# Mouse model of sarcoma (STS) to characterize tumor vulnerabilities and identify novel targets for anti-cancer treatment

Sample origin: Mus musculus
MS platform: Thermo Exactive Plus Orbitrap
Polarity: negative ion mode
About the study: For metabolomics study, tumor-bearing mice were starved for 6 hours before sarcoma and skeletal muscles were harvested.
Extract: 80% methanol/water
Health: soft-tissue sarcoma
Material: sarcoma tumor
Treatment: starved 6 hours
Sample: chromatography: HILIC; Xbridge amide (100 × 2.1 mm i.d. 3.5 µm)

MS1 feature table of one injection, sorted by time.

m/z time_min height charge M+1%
479.033 8.54 1.4e4 - -
193.024 8.54 1.3e4 - -
271.117 8.54 1.2e4 - -
347.058 8.54 1.2e4 - -
141.067 8.54 8.7e3 - -
140.047 8.54 8.5e3 - -
204.101 8.54 8.5e3 - -
122.025 8.54 8.4e3 - -
241.012 8.54 7.9e3 - -
204.027 8.54 7.9e3 - -
222.135 8.54 7.5e3 - -
274.141 8.56 2.5e5 1 12
216.929 8.56 7.4e4 - -
256.237 8.56 3.1e4 - -
267.102 8.56 2.7e4 - -
246.146 8.56 2.2e4 - -
159.114 8.56 1.7e4 - -
238.982 8.56 1.5e4 - -
154.069 8.56 1.3e4 - -
175.947 8.56 1.2e4 - -
161.013 8.56 1.0e4 - -
241.218 8.56 9.9e3 - -
185.093 8.56 9.7e3 - -
307.080 8.56 9.2e3 - -
136.965 8.56 9.0e3 - -
176.944 8.56 7.9e3 - -
360.971 8.56 7.7e3 - -
238.990 8.56 7.5e3 - -
378.982 8.56 7.4e3 - -
252.102 8.58 8.9e4 - -
244.167 8.58 3.5e4 - -
220.996 8.58 3.4e4 - -
178.960 8.58 2.4e4 - -
844.932 8.58 2.4e4 - -
909.926 8.58 2.2e4 - -
152.927 8.58 1.9e4 - -
844.791 8.58 1.7e4 - -
199.002 8.58 1.4e4 - -
189.088 8.58 1.4e4 - -
145.098 8.58 1.4e4 - -
327.182 8.58 1.3e4 - -
198.984 8.58 1.1e4 - -
530.172 8.58 1.1e4 - -
120.017 8.58 9.9e3 - -
178.985 8.58 9.6e3 - -
113.049 8.58 9.4e3 - -
259.971 8.58 8.8e3 - -
142.051 8.58 8.2e3 - -
159.103 8.58 7.8e3 - -
985.755 8.61 3.9e4 - -
909.771 8.61 3.5e4 - -
331.163 8.61 3.3e4 - -
909.850 8.61 3.2e4 - -
302.147 8.61 3.0e4 - -
373.210 8.61 3.0e4 - -
845.005 8.61 2.5e4 - -
844.862 8.61 2.5e4 - -
909.696 8.61 2.3e4 - -
985.590 8.61 2.2e4 3 146
985.837 8.61 2.2e4 - -
307.151 8.61 1.9e4 - -
196.929 8.61 1.6e4 - -
909.541 8.61 1.6e4 - -
261.129 8.61 1.6e4 - -
234.158 8.61 1.4e4 - -
136.962 8.61 1.4e4 - -
110.036 8.61 1.3e4 - -
788.202 8.61 1.3e4 - -
250.021 8.61 1.1e4 - -
174.954 8.61 1.1e4 - -
171.020 8.61 1.0e4 - -
246.950 8.61 1.0e4 - -
212.065 8.61 8.7e3 - -
357.179 8.61 8.5e3 - -
146.065 8.61 8.1e3 - -
144.111 8.61 8.0e3 - -
398.131 8.63 2.7e5 1 17
218.006 8.63 9.2e4 1 20
242.115 8.63 5.0e4 - -
260.136 8.63 3.3e4 - -
176.949 8.63 3.1e4 - -
198.918 8.63 2.6e4 - -
910.003 8.63 1.8e4 - -
288.132 8.63 1.7e4 - -
844.719 8.63 1.7e4 - -
788.268 8.63 1.2e4 - -
282.107 8.63 9.3e3 - -
217.013 8.63 8.8e3 - -
127.034 8.63 7.2e3 - -
232.131 8.66 4.4e4 - -
194.938 8.66 3.6e4 - -
482.262 8.66 1.8e4 - -
216.992 8.66 1.1e4 - -
985.334 8.66 9.1e3 3 283
149.061 8.66 8.6e3 - -
148.973 8.66 8.4e3 - -
423.031 8.66 8.2e3 - -
503.162 8.68 1.3e5 - -
763.197 8.68 1.3e5 1 28
545.172 8.68 5.4e4 - -
